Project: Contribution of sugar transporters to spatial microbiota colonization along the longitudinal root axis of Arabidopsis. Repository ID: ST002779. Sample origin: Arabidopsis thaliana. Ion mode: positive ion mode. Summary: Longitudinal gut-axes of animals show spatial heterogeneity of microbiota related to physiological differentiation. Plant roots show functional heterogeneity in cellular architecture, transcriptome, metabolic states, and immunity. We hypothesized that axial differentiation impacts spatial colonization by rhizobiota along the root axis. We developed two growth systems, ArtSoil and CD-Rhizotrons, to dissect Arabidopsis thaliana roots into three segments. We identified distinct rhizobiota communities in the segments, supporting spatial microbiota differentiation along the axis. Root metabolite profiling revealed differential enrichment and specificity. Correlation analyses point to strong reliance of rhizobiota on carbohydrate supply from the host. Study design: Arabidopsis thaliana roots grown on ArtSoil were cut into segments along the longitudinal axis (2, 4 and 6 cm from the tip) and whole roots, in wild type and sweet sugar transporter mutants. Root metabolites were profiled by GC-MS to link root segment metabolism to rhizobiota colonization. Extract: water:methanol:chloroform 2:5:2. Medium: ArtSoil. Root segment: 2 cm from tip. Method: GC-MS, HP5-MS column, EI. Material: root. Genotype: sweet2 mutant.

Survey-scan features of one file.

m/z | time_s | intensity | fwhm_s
293.1 | 975 | 7.6e3 | 2
189.0 | 975 | 5.7e3 | 2
206.1 | 975 | 5.4e3 | 2
292.1 | 975 | 5.1e3 | 2
243.1 | 975 | 4.4e3 | 2
230.1 | 975 | 3.9e3 | 2
304.1 | 975 | 2.9e3 | 2
231.0 | 975 | 2.6e3 | 2
309.1 | 975 | 2.2e3 | 2
345.0 | 975 | 2.0e3 | 2
420.1 | 975 | 1.8e3 | 2
406.1 | 975 | 1.6e3 | 2
382.1 | 975 | 1.6e3 | 2
507.3 | 975 | 8.4e3 | 2
434.2 | 975 | 8.2e3 | 2
419.1 | 975 | 3.6e3 | 2
177.0 | 975 | 3.3e3 | 2
331.1 | 975 | 2.2e3 | 2
163.0 | 975 | 1.6e3 | 3
369.1 | 975 | 7.2e3 | 3
145.0 | 975 | 4.7e3 | 3
417.1 | 976 | 7.5e3 | 2
279.0 | 976 | 5.2e3 | 2
339.0 | 976 | 5.1e3 | 2
489.1 | 976 | 5.0e3 | 2
250.9 | 976 | 3.2e3 | 2
537.0 | 976 | 2.5e3 | 2
280.0 | 976 | 2.0e3 | 2
323.0 | 976 | 2.0e3 | 2
473.0 | 976 | 2.0e3 | 2
491.0 | 976 | 1.9e3 | 2
327.0 | 976 | 1.3e4 | 2
431.1 | 976 | 1.2e4 | 2
324.9 | 976 | 9.7e3 | 2
505.1 | 976 | 8.2e3 | 2
461.0 | 976 | 8.1e3 | 2
399.0 | 976 | 7.3e3 | 2
535.0 | 976 | 5.9e3 | 2
403.0 | 976 | 5.4e3 | 2
577.2 | 976 | 4.6e3 | 2
385.0 | 976 | 3.8e3 | 2
578.2 | 976 | 3.3e3 | 2
400.0 | 976 | 3.2e3 | 2
458.9 | 976 | 3.0e3 | 2
533.0 | 976 | 3.0e3 | 2
248.9 | 976 | 2.9e3 | 2
463.0 | 976 | 2.8e3 | 2
579.2 | 976 | 2.2e3 | 2
340.0 | 976 | 2.1e3 | 2
413.0 | 976 | 1.9e3 | 2
285.0 | 976 | 1.6e3 | 2
475.0 | 976 | 4.4e3 | 2
519.0 | 976 | 2.3e3 | 2
233.1 | 976 | 4.6e3 | 2
327.2 | 981 | 4.8e3 | 2
117.0 | 981 | 6.4e3 | 2
145.0 | 981 | 1.9e3 | 2
169.0 | 984 | 1.9e3 | 2
361.1 | 984 | 5.0e3 | 1
205.1 | 986 | 9.8e3 | 2
229.0 | 986 | 1.8e3 | 3
157.0 | 986 | 2.9e3 | 2
262.1 | 986 | 2.0e3 | 2
305.0 | 986 | 1.7e3 | 3
327.3 | 986 | 9.3e3 | 2
89.0 | 986 | 1.8e3 | 3
83.0 | 986 | 1.7e3 | 2
291.1 | 989 | 1.8e3 | 3
290.1 | 989 | 4.3e3 | 2
416.1 | 989 | 1.8e3 | 2
202.0 | 990 | 4.5e3 | 2
216.0 | 990 | 1.6e3 | 2
230.0 | 990 | 1.6e3 | 2
316.1 | 990 | 1.4e4 | 2
217.1 | 990 | 1.2e4 | 2
301.1 | 990 | 4.6e3 | 2
302.1 | 990 | 1.6e3 | 2
204.1 | 993 | 8.2e3 | 2
293.1 | 993 | 1.9e3 | 2
66.9 | 995 | 1.6e3 | 9
139.1 | 995 | 3.7e3 | 2
155.0 | 995 | 3.4e3 | 2
143.0 | 995 | 1.9e3 | 2
247.1 | 995 | 1.6e3 | 2
157.1 | 996 | 7.9e3 | 2
229.1 | 996 | 2.7e3 | 2
111.0 | 996 | 2.1e3 | 2
319.1 | 998 | 5.4e3 | 2
205.1 | 998 | 3.8e3 | 2
257.2 | 999 | 3.3e3 | 2
239.1 | 999 | 1.7e3 | 2
221.1 | 1001 | 5.6e3 | 2
295.1 | 1001 | 2.6e3 | 2
125.1 | 1002 | 1.7e3 | 3
157.1 | 1002 | 1.1e4 | 3
126.0 | 1002 | 8.2e3 | 4
139.0 | 1002 | 5.5e3 | 3
97.1 | 1002 | 5.2e3 | 3
229.1 | 1002 | 4.8e3 | 2
247.1 | 1002 | 2.0e3 | 3
